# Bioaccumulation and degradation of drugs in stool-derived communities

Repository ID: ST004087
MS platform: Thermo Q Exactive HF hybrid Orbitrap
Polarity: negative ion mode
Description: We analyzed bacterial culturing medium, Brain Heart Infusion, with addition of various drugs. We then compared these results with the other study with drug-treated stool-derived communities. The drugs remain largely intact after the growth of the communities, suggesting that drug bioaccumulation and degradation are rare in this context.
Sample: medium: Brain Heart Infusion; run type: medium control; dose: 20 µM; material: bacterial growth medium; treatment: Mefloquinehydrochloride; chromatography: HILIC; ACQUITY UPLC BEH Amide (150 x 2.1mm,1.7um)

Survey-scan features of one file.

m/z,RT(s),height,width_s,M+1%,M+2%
179.001,43,1.9e5,7,-,-
172.007,43,1.9e5,9,-,-
171.946,43,1.9e5,3,-,-
351.918,43,1.8e5,5,-,-
360.141,43,1.7e5,4,-,-
102.055,43,1.7e5,3,-,-
241.971,43,1.5e5,3,-,-
385.993,43,1.5e5,5,-,-
267.010,43,1.4e5,18,-,-
174.002,43,1.3e5,2,-,-
187.042,44,1.4e6,2,-,-
90.027,44,1.1e6,3,-,-
89.008,44,7.7e5,3,-,-
157.011,44,4.8e5,3,-,-
186.045,44,3.9e5,2,-,-
349.116,44,3.3e5,5,-,-
255.062,44,2.4e5,4,-,-
207.062,44,2.1e5,2,-,-
91.028,44,2.0e5,3,-,-
362.157,44,2.0e5,5,-,-
232.975,44,1.8e5,2,-,-
352.118,44,1.8e5,7,-,-
290.009,44,1.6e5,5,-,-
197.093,44,1.5e5,8,-,-
306.094,44,1.5e5,5,-,-
100.076,44,1.5e5,3,-,-
103.059,44,1.4e5,3,-,-
103.021,44,1.3e5,5,-,-
68.995,44,1.4e6,42,-,-
188.949,44,1.0e6,3,-,-
89.039,44,7.6e5,3,-,-
209.066,44,4.9e5,3,-,-
292.115,44,3.4e5,3,-,-
320.074,44,2.7e5,4,-,-
144.959,44,2.4e5,3,-,-
112.040,44,2.1e5,4,-,-
417.199,44,1.8e5,4,-,-
63.992,44,1.7e5,6,-,-
362.993,44,1.7e5,2,-,-
343.126,44,1.7e5,4,-,-
243.060,44,1.6e5,5,-,-
111.008,44,1.4e5,5,-,-
385.188,44,1.4e5,5,-,-
289.121,44,1.3e5,12,-,-
218.013,44,1.1e6,3,-,-
216.056,44,6.4e5,3,-,-
190.017,44,2.6e5,6,-,-
254.013,44,1.7e5,3,-,-
103.058,44,1.7e5,5,-,-
280.130,44,1.6e5,5,-,-
87.008,45,5.9e5,8,-,-
175.097,45,5.6e5,3,-,-
527.251,45,5.1e5,5,29,-
125.035,45,4.9e5,5,-,-
184.097,45,4.4e5,3,-,-
268.060,45,3.4e5,3,-,-
152.035,45,3.0e5,6,-,-
246.078,45,2.5e5,7,-,-
332.125,45,2.3e5,6,-,-
242.093,45,1.6e5,8,-,-
99.008,45,1.5e5,7,-,-
71.013,45,5.2e5,4,-,-
342.172,45,2.7e5,3,-,-
249.098,45,2.0e5,3,-,-
91.054,45,1.9e5,5,-,-
157.008,45,1.5e5,3,-,-
231.068,45,1.4e5,3,-,-
83.013,45,1.3e5,3,-,-
119.034,46,1.4e6,4,-,-
94.994,46,1.1e6,6,-,-
130.058,46,7.7e5,4,16,-
246.067,46,7.4e5,3,-,-
155.011,46,4.8e5,3,-,-
113.007,46,3.4e5,8,-,-
145.031,46,1.8e5,4,-,-
183.065,46,1.7e5,6,-,-
317.078,46,1.7e5,3,-,-
205.029,46,1.4e5,5,-,-
315.156,46,1.4e5,6,-,-
305.216,46,1.3e5,6,-,-
260.093,46,1.3e5,3,-,-
180.066,46,1.1e6,21,-,-
250.072,46,8.6e5,5,-,-
290.034,46,4.1e5,5,-,-
243.099,46,4.0e5,7,-,-
303.125,46,3.8e5,3,-,-
208.061,46,3.5e5,7,-,-
127.000,46,3.4e5,8,-,-
147.026,46,3.4e5,4,-,-
159.007,46,3.3e5,5,-,-
112.964,46,3.0e5,9,-,-
286.120,46,2.9e5,6,-,-
277.184,46,2.4e5,5,-,-
289.141,46,2.2e5,4,-,-
386.198,46,2.2e5,3,-,-
170.045,46,2.2e5,6,-,-
291.200,46,2.1e5,7,-,-
291.135,46,2.1e5,2,-,-
233.028,46,1.5e5,3,-,-
134.865,46,1.4e5,9,-,-
233.083,46,1.4e5,2,-,-
87.044,46,9.7e5,3,-,-
250.108,46,8.4e5,4,17,-
245.093,46,5.9e5,4,24,-
411.103,46,4.5e5,3,-,-
183.070,46,4.1e5,7,-,-
303.083,46,2.6e5,6,-,-
230.960,46,2.4e5,2,-,-
174.077,47,1.5e6,3,-,-
216.930,47,4.5e5,2,-,-
173.056,47,2.7e5,2,-,-
317.125,47,2.6e5,5,-,-
285.182,47,1.5e5,7,-,-
348.169,47,1.5e5,4,-,-
213.124,47,1.4e5,6,-,-
213.022,47,1.3e5,5,-,-
253.002,47,1.3e6,4,-,-
358.167,47,2.5e5,2,-,-
345.135,47,1.8e5,3,-,-
221.012,47,1.4e5,7,-,-
201.088,48,6.2e5,5,-,-
153.041,48,5.4e5,4,-,-
496.283,48,3.4e5,5,-,-
195.077,48,3.1e5,4,-,-
237.040,48,3.0e5,4,-,-
184.079,48,2.7e5,6,-,-
376.156,48,1.2e6,4,17,-
255.135,48,6.4e5,5,-,-
156.030,48,3.7e5,2,-,-
182.388,48,2.5e5,3,-,-
183.780,48,2.5e5,3,-,-
363.145,48,2.2e5,2,-,-
214.072,48,2.2e5,7,-,-
240.088,48,1.9e5,3,-,-
293.055,48,1.8e5,4,-,-
354.081,48,1.7e5,3,-,-
94.029,48,1.6e5,6,-,-
457.068,48,1.5e5,2,-,-
371.125,48,1.3e5,2,-,-
309.101,49,1.3e6,3,-,-
301.140,49,1.1e6,4,17,-
113.023,49,7.2e5,5,-,-
219.059,49,6.9e5,4,19,43
232.119,49,6.6e5,3,-,-
251.070,49,6.1e5,6,-,-
248.060,49,4.6e5,4,-,-
362.141,49,4.5e5,2,-,-
297.075,49,2.9e5,4,-,-
441.168,49,2.6e5,4,-,-
196.097,49,2.5e5,6,-,-
157.050,49,2.5e5,3,-,-
413.209,49,2.4e5,4,-,-
260.078,49,2.1e5,6,-,-
394.198,49,2.1e5,6,-,-
127.004,49,1.9e5,8,-,-
181.069,49,1.7e5,13,-,-
308.955,49,1.7e5,5,-,-
187.061,49,1.7e5,4,-,-
245.049,49,1.6e5,3,-,-
361.096,49,1.6e5,5,-,-
281.115,49,1.5e5,6,-,-
222.937,49,1.3e5,5,-,-
480.172,49,1.3e6,3,24,-
374.144,49,1.0e6,4,21,-
84.950,49,1.0e6,7,-,-
389.154,49,8.3e5,3,-,-
283.130,49,8.2e5,7,-,-
329.013,49,7.1e5,6,-,-
295.109,49,5.7e5,3,33,23
324.010,49,3.6e5,4,-,-
197.056,49,3.5e5,2,-,-
227.089,49,3.5e5,5,-,-
366.166,49,3.4e5,3,-,-
509.209,49,3.4e5,3,-,-
233.012,49,3.1e5,4,-,-
283.007,49,3.1e5,6,-,-
467.097,49,2.9e5,3,-,-
226.018,49,2.8e5,8,-,-
370.016,49,2.7e5,5,-,-
491.251,49,2.5e5,4,-,-
229.083,49,2.5e5,5,-,-
179.034,49,2.3e5,5,-,-
169.017,49,2.2e5,5,-,-
420.182,49,2.2e5,4,-,-
427.224,49,2.1e5,3,-,-
228.087,49,2.1e5,6,-,-
154.050,49,2.1e5,6,-,-
439.257,49,1.9e5,5,-,-
218.997,49,1.9e5,6,-,-
179.038,49,1.7e5,7,-,-
193.054,49,1.4e5,6,-,-
152.071,49,1.4e5,6,-,-
279.112,49,1.4e5,5,-,-
253.010,49,1.3e5,5,-,-
96.969,49,1.3e5,9,-,-
439.224,49,1.3e5,2,-,-
331.156,49,9.2e5,2,-,-
243.135,49,7.8e5,5,-,-
112.016,49,5.2e5,4,-,-
424.225,49,4.4e5,3,-,-
328.157,49,3.6e5,3,-,-
266.115,49,3.4e5,3,-,-
269.151,49,2.5e5,9,-,-
274.130,49,2.2e5,11,-,-
271.039,49,2.2e5,4,-,-
212.056,49,2.1e5,5,-,-
538.294,49,1.8e5,3,-,-
127.997,49,1.8e5,7,-,-
172.991,49,1.6e5,5,-,-
230.067,49,1.6e5,6,-,-
311.125,49,1.5e5,4,-,-
272.114,49,1.4e5,8,-,-
239.104,49,1.4e5,5,-,-
391.023,49,1.4e5,4,-,-
154.014,49,1.4e5,6,-,-
124.076,49,1.4e5,2,-,-
179.118,49,1.3e5,5,-,-
151.006,50,9.4e5,5,-,-
389.052,50,5.8e5,7,-,-
194.045,50,5.0e5,7,-,-
257.067,50,4.7e5,8,-,-
425.209,50,4.5e5,7,-,-
357.167,50,4.3e5,8,-,-
138.055,50,4.1e5,13,-,-
148.043,50,3.9e5,8,-,-
189.040,50,3.9e5,6,-,-
410.209,50,3.8e5,3,-,-
256.950,50,3.6e5,3,-,-
171.029,50,3.6e5,3,-,-
145.050,50,3.5e5,4,-,-
257.078,50,3.2e5,5,-,-
246.991,50,3.1e5,3,-,-
325.140,50,2.9e5,7,-,-
247.109,50,2.7e5,4,-,-
271.166,50,2.6e5,4,-,-
290.107,50,2.6e5,5,-,-
132.867,50,2.1e5,10,-,-
72.774,50,2.0e5,2,-,-
372.182,50,1.9e5,4,-,-
282.019,50,1.9e5,2,-,-
185.045,50,1.6e5,10,-,-
289.012,50,1.5e5,19,-,-
315.922,50,1.5e5,7,-,-
446.292,50,1.3e5,3,-,-
303.028,50,1.3e5,8,-,-
342.203,50,1.3e6,5,15,-
425.173,50,7.1e5,3,25,-
254.067,50,6.0e5,4,-,-
183.130,50,5.3e5,2,-,-
456.195,50,2.4e5,2,-,-
72.775,50,2.1e5,3,-,-
444.156,50,2.0e5,3,-,-
189.076,50,1.7e5,2,-,-
155.001,50,1.6e5,6,-,-
110.691,50,1.6e5,4,-,-
316.119,50,1.5e5,3,-,-
172.065,50,1.3e5,5,-,-
284.133,50,1.3e5,6,-,-
159.066,50,1.3e5,13,-,-
260.114,50,1.3e5,3,-,-
229.119,51,1.3e6,8,14,-
231.077,51,8.6e5,6,22,-
145.069,51,6.2e5,5,-,-
173.062,51,4.3e5,5,-,-
200.056,51,4.1e5,3,-,-
276.112,51,3.5e5,7,-,-
334.056,51,3.3e5,5,-,-
149.024,51,2.1e5,5,-,-
212.093,51,1.7e5,11,-,-
308.081,51,1.6e5,5,-,-
156.996,51,1.4e5,8,-,-
237.979,51,1.3e5,2,-,-
255.099,51,1.3e5,4,-,-
194.996,51,6.6e5,7,-,-
303.099,51,3.2e5,6,-,-
102.019,51,2.4e5,7,-,-
119.036,51,2.4e5,3,-,-
304.048,51,2.2e5,6,-,-
239.997,51,2.0e5,7,-,-
432.145,51,1.9e5,3,-,-
199.072,51,1.6e5,9,-,-
234.061,51,1.4e5,3,-,-
325.119,51,1.1e6,6,22,-
332.059,51,7.2e5,5,-,-
215.067,51,3.6e5,3,-,-
217.065,51,2.8e5,3,-,-
237.088,51,2.6e5,4,-,-
298.177,51,2.4e5,8,-,-
188.073,51,1.8e5,3,-,-
321.110,51,1.3e5,5,-,-
272.125,52,9.6e5,5,13,-
277.060,52,8.6e5,6,14,32
134.046,52,8.3e5,5,-,-
296.082,52,5.0e5,5,-,-
262.097,52,3.6e5,5,-,-
288.109,52,3.3e5,6,-,-
143.045,52,2.2e5,5,-,-
319.113,52,1.9e5,5,-,-
173.926,52,1.8e5,6,-,-
115.039,52,1.5e6,9,-,-
114.019,52,7.2e5,5,-,-
253.083,52,5.4e5,4,-,-
129.019,52,4.4e5,5,-,-
243.081,52,4.0e5,3,-,-
304.079,52,3.2e5,5,-,-
601.159,52,3.0e5,4,-,-
89.004,52,2.1e5,4,-,-
567.246,52,2.0e5,3,-,-
539.212,52,1.7e5,3,-,-
432.181,52,1.4e5,4,-,-
182.045,53,6.2e5,8,-,-
75.008,53,2.6e5,5,-,-
135.010,53,2.1e5,6,-,-
105.017,53,1.5e5,3,-,-
325.044,53,1.3e5,4,-,-
169.061,53,1.0e6,5,-,-
99.044,53,1.9e5,4,-,-
318.110,54,8.4e5,6,-,-
143.034,54,7.2e5,4,-,-
538.209,54,5.7e5,4,-,-
355.076,54,4.0e5,3,-,-
127.039,54,3.0e5,5,-,-
323.014,54,1.5e5,3,-,-
468.247,54,1.1e6,4,24,-
272.104,54,1.1e6,6,18,-
286.141,54,9.5e5,5,-,-
341.044,54,8.9e5,4,12,-
287.125,54,6.0e5,14,-,-
514.231,54,5.6e5,4,-,-
248.077,54,3.1e5,5,-,-
79.956,54,3.1e5,5,-,-
80.964,54,3.1e5,4,-,-
168.066,54,2.6e5,7,-,-
169.098,54,2.5e5,5,-,-
181.061,54,2.0e5,8,-,-
278.109,54,1.6e5,5,-,-
357.130,54,1.4e5,4,-,-
242.174,54,1.4e5,3,-,-
260.104,54,1.4e6,5,-,-
309.109,54,1.2e6,4,15,-
482.262,54,9.5e5,4,28,-
483.212,54,7.6e5,4,24,-
219.077,54,7.2e5,5,-,-
60.280,54,5.6e5,5,-,-
277.096,54,3.7e5,5,-,-
182.028,54,3.7e5,10,-,-
181.098,54,3.4e5,4,-,-
204.087,54,2.7e5,3,-,-
502.232,54,2.3e5,3,-,-
169.014,54,1.6e5,3,-,-
158.045,55,1.1e6,5,-,-
186.040,55,1.0e6,7,-,-
505.230,55,9.1e5,4,27,-
263.104,55,6.4e5,5,-,-
60.279,55,5.3e5,5,-,-
159.029,55,4.7e5,15,-,-
140.035,55,3.8e5,10,-,-
142.050,55,3.7e5,11,-,-
301.083,55,3.1e5,5,-,-
171.946,55,2.8e5,3,-,-
477.246,55,2.3e5,4,-,-
596.331,55,2.3e5,4,-,-
306.110,55,2.1e5,5,-,-
246.044,55,1.8e5,3,-,-
105.778,55,1.6e5,3,-,-
779.293,55,1.6e5,3,-,-
275.104,55,1.2e6,5,-,-
331.115,55,1.2e6,3,17,-
190.076,55,1.1e6,3,-,-
461.071,55,8.3e5,4,-,-
202.072,55,8.2e5,9,-,-
197.129,55,5.5e5,5,-,-
242.116,55,4.6e5,5,-,-
493.157,55,4.2e5,3,-,-
247.099,55,3.9e5,5,-,-
271.095,55,3.6e5,7,-,-
269.115,55,3.5e5,3,-,-
294.036,55,2.8e5,3,-,-
517.231,55,2.7e5,3,-,-
258.008,55,2.4e5,4,-,-
172.007,55,2.3e5,8,-,-
537.166,55,2.2e5,4,-,-
522.183,55,2.1e5,2,-,-
199.080,55,2.0e5,3,-,-
181.017,55,1.9e5,4,-,-
463.068,55,1.9e5,3,-,-
174.048,55,1.6e5,4,-,-
256.119,55,1.6e5,5,-,-
525.183,56,1.1e6,3,31,-
522.147,56,6.5e5,3,31,-
385.070,56,4.2e5,3,-,-
245.984,56,4.0e5,4,-,-
386.157,56,3.7e5,6,-,-
362.136,56,3.0e5,3,-,-
276.055,56,2.8e5,9,-,-
229.952,56,2.6e5,3,-,-
223.109,56,1.9e5,12,-,-
105.780,56,1.4e5,3,-,-
241.052,56,8.5e5,5,-,-
157.011,56,4.4e5,3,-,-
